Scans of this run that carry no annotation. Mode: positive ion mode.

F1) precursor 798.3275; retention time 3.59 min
peak_list <- data.frame(mz = c(798.327, 459.180, 411.187, 711.287, 440.257, 284.159, 793.334, 244.128, 323.166, 197.129, 717.836, 229.004, 750.868, 361.196, 183.149, 443.259, 111.868, 146.059, 461.255, 560.223, 571.268, 179.158),
  intensity = c(999, 210, 185, 131, 127, 114, 113, 109, 104, 94, 89, 88, 88, 84, 83, 83, 81, 81, 81, 81, 81, 80))

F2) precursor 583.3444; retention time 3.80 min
peak_list <- data.frame(mz = c(357.213, 181.131, 434.251, 581.318, 580.306, 433.239, 226.119, 358.214, 243.133, 227.115, 198.129, 340.191, 387.238, 378.131, 580.446, 234.896, 215.143, 209.129, 313.145, 221.144, 514.299, 60.950),
  intensity = c(999, 850, 750, 746, 710, 554, 528, 457, 308, 277, 275, 256, 253, 241, 213, 208, 204, 201, 201, 192, 187, 185))

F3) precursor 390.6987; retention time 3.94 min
peak_list <- data.frame(mz = c(143.117, 344.183, 149.024, 382.176, 171.109, 267.094, 326.139, 229.117, 227.106, 228.105, 366.163, 320.937, 138.971, 188.067, 239.104, 101.070, 270.181, 315.141, 244.959, 275.119, 170.043, 347.127),
  intensity = c(999, 792, 696, 531, 513, 465, 389, 362, 355, 307, 279, 276, 272, 272, 262, 255, 251, 251, 245, 245, 241, 238))

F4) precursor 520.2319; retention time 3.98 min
peak_list <- data.frame(mz = c(520.228, 475.724, 511.716, 391.678, 512.219, 476.225, 476.722, 512.721, 394.189, 430.186, 392.187, 430.683, 463.706, 462.720, 136.075, 229.152, 463.207, 438.705, 477.227, 499.235, 339.200, 187.213),
  intensity = c(999, 900, 811, 615, 594, 389, 323, 305, 268, 242, 234, 209, 191, 188, 186, 178, 162, 157, 157, 157, 144, 141))

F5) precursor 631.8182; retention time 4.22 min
peak_list <- data.frame(mz = c(230.113, 365.218, 229.154, 337.220, 585.271, 610.333, 360.193, 611.342, 487.226, 230.158, 231.114, 594.322, 595.331, 371.155, 402.197, 473.270, 612.351, 609.343, 340.122, 196.816, 86.099, 549.283),
  intensity = c(999, 189, 176, 149, 123, 111, 110, 110, 106, 93, 93, 85, 80, 79, 79, 77, 77, 76, 74, 73, 72, 69))

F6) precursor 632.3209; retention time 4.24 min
peak_list <- data.frame(mz = c(230.114, 231.117, 337.224, 483.715, 101.012, 422.298, 126.057, 152.059, 337.140, 361.669, 556.273, 468.215, 499.223, 585.289, 249.167, 133.060, 517.238, 360.252, 443.259, 482.203, 510.133, 212.103),
  intensity = c(999, 185, 155, 140, 131, 131, 124, 122, 122, 122, 120, 119, 119, 117, 115, 113, 111, 110, 110, 110, 110, 108))

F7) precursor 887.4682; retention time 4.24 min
peak_list <- data.frame(mz = c(887.474, 480.278, 365.220, 481.299, 627.356, 383.224, 471.205, 596.340, 494.304, 760.162, 505.237, 541.269, 244.134, 335.132, 634.837, 879.371, 202.153, 360.191, 346.172, 366.223, 399.198, 512.308),
  intensity = c(999, 372, 214, 210, 204, 175, 137, 137, 131, 129, 125, 125, 123, 122, 120, 120, 118, 118, 116, 116, 112, 112))

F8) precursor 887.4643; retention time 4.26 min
peak_list <- data.frame(mz = c(887.468, 383.231, 627.344, 480.276, 229.155, 384.232, 628.348, 365.213, 360.182, 530.285, 263.139, 482.301, 217.135, 451.237, 399.198, 499.692, 772.405, 291.140, 102.979, 315.082, 189.083, 255.101),
  intensity = c(999, 681, 518, 407, 310, 281, 267, 210, 196, 147, 138, 136, 129, 125, 122, 122, 122, 117, 115, 115, 113, 113))

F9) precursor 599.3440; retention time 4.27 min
peak_list <- data.frame(mz = c(360.189, 361.192, 217.134, 263.143, 496.320, 230.114, 340.131, 367.265, 395.261, 264.144, 493.525, 599.339, 459.258, 402.169, 306.153, 537.177, 340.179, 512.167, 95.110, 305.148, 229.115, 451.698),
  intensity = c(999, 599, 409, 340, 280, 252, 238, 204, 198, 186, 186, 171, 165, 159, 154, 152, 150, 148, 146, 146, 144, 144))

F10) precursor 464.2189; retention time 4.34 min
peak_list <- data.frame(mz = c(407.676, 408.177, 464.220, 263.139, 408.680, 358.143, 229.154, 177.010, 268.947, 455.743, 227.107, 316.125, 414.687, 346.149, 219.155, 265.084, 324.063, 384.692, 262.969, 211.174, 297.029, 315.150),
  intensity = c(999, 378, 264, 137, 130, 109, 80, 78, 78, 77, 74, 70, 69, 68, 67, 67, 66, 66, 64, 61, 61, 61))

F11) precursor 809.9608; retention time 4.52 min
peak_list <- data.frame(mz = c(360.191, 361.193, 459.252, 213.157, 360.263, 319.750, 660.861, 357.897, 363.163, 132.983, 789.308, 366.219, 213.125, 531.287, 807.874, 220.085, 587.194, 263.145, 591.194, 589.841, 693.391, 672.539),
  intensity = c(999, 354, 236, 170, 155, 120, 110, 107, 106, 103, 101, 94, 92, 92, 91, 89, 87, 86, 86, 84, 83, 81))

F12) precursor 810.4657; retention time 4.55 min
peak_list <- data.frame(mz = c(360.192, 361.195, 228.139, 362.194, 632.489, 231.115, 770.368, 568.482, 120.081, 340.730, 630.361, 738.812, 230.110, 263.138, 531.948, 583.223, 660.827, 666.886, 807.373, 193.057, 620.399, 229.155),
  intensity = c(999, 214, 105, 103, 82, 77, 77, 73, 69, 69, 67, 67, 66, 66, 65, 65, 65, 65, 65, 64, 64, 62))

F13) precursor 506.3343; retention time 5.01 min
peak_list <- data.frame(mz = c(506.339, 149.018, 242.018, 363.441, 216.158, 201.061, 277.100, 80.947, 459.239, 215.104, 389.080, 286.197, 339.148, 238.886, 168.103, 245.080, 263.047, 335.038, 353.027, 504.773, 123.038, 398.068),
  intensity = c(999, 208, 208, 199, 184, 181, 178, 172, 172, 169, 169, 166, 166, 163, 160, 154, 148, 148, 148, 148, 145, 145))

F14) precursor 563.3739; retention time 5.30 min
peak_list <- data.frame(mz = c(563.374, 467.913, 406.823, 131.000, 335.157, 206.974, 371.181, 417.961, 119.013, 175.034, 151.077, 423.081, 283.020, 278.968, 471.324, 242.939, 398.022, 361.146, 519.907, 269.191, 367.414, 298.043),
  intensity = c(999, 178, 150, 143, 134, 131, 129, 129, 127, 122, 118, 118, 113, 111, 111, 108, 108, 106, 104, 102, 102, 95))

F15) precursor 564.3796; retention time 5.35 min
peak_list <- data.frame(mz = c(564.380, 376.910, 271.191, 363.232, 396.957, 229.155, 364.851, 323.978, 466.032, 127.113, 404.862, 525.071, 256.157, 305.076, 354.439, 233.187, 369.246, 381.913, 255.171, 271.954, 382.928, 399.989),
  intensity = c(999, 601, 536, 487, 471, 463, 447, 438, 438, 430, 430, 430, 414, 398, 398, 382, 365, 365, 357, 357, 357, 349))

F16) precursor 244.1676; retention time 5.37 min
peak_list <- data.frame(mz = c(159.068, 172.076, 184.076, 244.170, 198.086, 160.072, 199.099, 168.082, 186.089, 173.084, 154.066, 120.044, 91.054, 131.067, 158.977, 130.061, 131.049, 144.041, 116.050, 114.091, 175.087, 154.943),
  intensity = c(999, 370, 339, 306, 159, 148, 136, 111, 109, 106, 101, 98, 97, 94, 94, 91, 87, 83, 80, 75, 73, 70))

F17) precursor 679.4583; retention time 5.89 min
peak_list <- data.frame(mz = c(679.460, 212.001, 175.136, 161.167, 393.813, 415.275, 636.854, 336.931, 510.135, 456.960, 579.971, 176.095, 424.820, 233.119, 323.086, 547.185, 596.926, 123.081, 551.929, 610.077, 418.131, 505.047),
  intensity = c(999, 189, 128, 124, 124, 122, 115, 113, 111, 107, 107, 101, 101, 95, 95, 95, 95, 89, 87, 87, 86, 86))

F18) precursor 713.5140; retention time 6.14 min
peak_list <- data.frame(mz = c(299.305, 282.280, 283.290, 300.306, 147.029, 299.366, 518.979, 460.999, 80.949, 213.146, 515.349, 696.758, 484.506, 241.276, 533.977, 419.939, 453.902, 476.900, 221.034, 210.026, 277.039, 193.093),
  intensity = c(999, 339, 288, 256, 178, 166, 163, 161, 156, 151, 144, 144, 141, 136, 136, 134, 134, 134, 132, 127, 124, 122))

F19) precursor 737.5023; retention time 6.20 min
peak_list <- data.frame(mz = c(737.502, 323.303, 437.187, 438.197, 456.251, 359.871, 378.319, 149.016, 115.044, 175.137, 649.031, 438.259, 130.999, 548.879, 365.941, 530.948, 306.273, 643.353, 662.994, 337.987, 433.080, 609.135),
  intensity = c(999, 315, 304, 148, 115, 107, 107, 102, 95, 94, 89, 86, 83, 83, 81, 81, 80, 80, 80, 78, 78, 78))

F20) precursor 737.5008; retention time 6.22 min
peak_list <- data.frame(mz = c(737.500, 167.030, 437.191, 172.028, 444.863, 466.104, 185.125, 247.075, 347.152, 641.308, 231.160, 641.580, 438.198, 482.905, 562.290, 624.222, 261.131, 376.185, 484.685, 175.126, 606.381, 235.179),
  intensity = c(999, 94, 92, 85, 83, 82, 77, 76, 74, 74, 73, 73, 71, 71, 70, 70, 68, 68, 68, 67, 67, 65))

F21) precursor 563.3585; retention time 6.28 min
peak_list <- data.frame(mz = c(294.182, 292.165, 295.186, 293.167, 297.049, 451.149, 447.862, 292.003, 312.192, 104.876, 392.895, 560.232, 162.055, 293.193, 296.193, 377.145, 249.179, 277.049, 487.139, 338.959, 434.882, 229.148),
  intensity = c(999, 423, 276, 158, 141, 135, 131, 124, 124, 120, 116, 116, 114, 114, 114, 112, 108, 106, 104, 102, 102, 100))

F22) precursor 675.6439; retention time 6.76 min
peak_list <- data.frame(mz = c(349.319, 350.326, 351.339, 135.119, 580.781, 283.177, 348.312, 409.181, 298.957, 351.223, 555.246, 314.878, 580.177, 235.090, 357.213, 327.327, 302.985, 351.134, 575.146, 527.076, 619.269, 465.032),
  intensity = c(999, 280, 187, 141, 141, 128, 121, 117, 115, 115, 112, 110, 110, 108, 108, 104, 101, 101, 101, 99, 99, 97))

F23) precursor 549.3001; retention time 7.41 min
peak_list <- data.frame(mz = c(379.169, 104.991, 380.177, 233.111, 549.304, 381.175, 163.104, 215.096, 255.997, 347.108, 157.011, 193.082, 133.082, 261.124, 419.161, 252.043, 296.152, 262.224, 269.109, 220.927, 529.466, 221.146),
  intensity = c(999, 230, 190, 118, 83, 76, 68, 68, 65, 63, 60, 57, 56, 56, 55, 53, 53, 52, 50, 49, 49, 48))

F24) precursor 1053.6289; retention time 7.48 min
peak_list <- data.frame(mz = c(549.301, 550.302, 551.297, 527.317, 544.284, 176.067, 549.401, 550.365, 175.039, 385.066, 961.284, 538.322, 529.800, 742.924, 995.275, 545.425, 388.252, 544.344, 339.150, 601.248, 140.072, 866.133),
  intensity = c(999, 330, 135, 134, 121, 109, 106, 105, 93, 93, 93, 91, 90, 90, 82, 80, 79, 79, 77, 76, 74, 74))

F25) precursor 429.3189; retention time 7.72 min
peak_list <- data.frame(mz = c(429.318, 324.328, 87.083, 154.184, 249.958, 325.336, 371.165, 214.984, 311.290, 346.986, 252.732, 216.076, 167.017, 181.125, 303.207, 149.134, 327.188, 427.358, 111.085, 149.049, 330.186, 293.173),
  intensity = c(999, 182, 165, 130, 125, 125, 125, 123, 121, 113, 107, 102, 100, 98, 94, 92, 86, 84, 79, 77, 73, 71))

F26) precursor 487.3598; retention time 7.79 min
peak_list <- data.frame(mz = c(487.361, 266.159, 441.252, 261.105, 378.915, 193.104, 164.935, 346.156, 158.985, 225.071, 423.752, 463.233, 429.229, 398.741, 133.084, 240.877, 428.262, 377.836, 383.164, 402.162, 485.245, 317.203),
  intensity = c(999, 164, 164, 135, 135, 131, 129, 129, 117, 115, 109, 104, 97, 93, 91, 89, 89, 82, 80, 80, 77, 75))

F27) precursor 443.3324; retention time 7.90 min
peak_list <- data.frame(mz = c(443.332, 341.184, 221.142, 382.032, 226.146, 80.945, 261.130, 187.044, 100.075, 189.978, 176.063, 272.114, 380.325, 253.196, 179.150, 310.095, 157.085, 144.091, 315.301, 257.880, 329.261, 135.108),
  intensity = c(999, 147, 126, 121, 115, 107, 105, 98, 93, 91, 87, 86, 86, 84, 82, 82, 79, 77, 77, 70, 63, 59))

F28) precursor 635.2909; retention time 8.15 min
peak_list <- data.frame(mz = c(379.168, 577.329, 380.178, 407.196, 408.195, 264.990, 281.163, 410.093, 104.994, 209.105, 402.863, 207.066, 477.003, 514.382, 381.170, 262.127, 95.089, 332.157, 337.095, 281.200, 261.159, 242.280),
  intensity = c(999, 346, 269, 263, 237, 167, 163, 133, 125, 125, 123, 121, 121, 121, 119, 115, 111, 111, 111, 109, 107, 105))

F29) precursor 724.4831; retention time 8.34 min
peak_list <- data.frame(mz = c(685.436, 686.438, 687.441, 181.160, 213.082, 164.937, 439.204, 85.032, 120.965, 357.146, 374.302, 686.365, 167.071, 294.212, 183.064, 520.924, 163.147, 686.734, 325.274, 416.857, 552.336, 158.071),
  intensity = c(999, 375, 349, 235, 175, 161, 161, 154, 154, 151, 151, 147, 142, 135, 130, 130, 128, 126, 123, 123, 123, 121))

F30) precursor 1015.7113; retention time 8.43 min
peak_list <- data.frame(mz = c(685.433, 686.437, 687.444, 355.839, 688.441, 685.533, 168.970, 520.538, 638.226, 564.569, 349.140, 119.027, 531.333, 524.127, 619.423, 631.030, 704.444, 353.144, 350.261, 645.195, 351.096, 372.930),
  intensity = c(999, 638, 455, 113, 107, 106, 103, 100, 88, 86, 83, 82, 82, 79, 79, 79, 77, 76, 74, 73, 70, 70))

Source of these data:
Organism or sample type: Escherichia coli
Instrument: maXis
Study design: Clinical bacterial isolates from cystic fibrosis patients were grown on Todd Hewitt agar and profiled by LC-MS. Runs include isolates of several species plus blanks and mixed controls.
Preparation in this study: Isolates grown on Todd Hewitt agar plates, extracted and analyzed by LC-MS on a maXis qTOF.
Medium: Todd Hewitt agar
Material: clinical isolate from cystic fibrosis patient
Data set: CF Strains Todd Hewitt Agar
Keywords: Cystic fibrosis, bacterial isolates
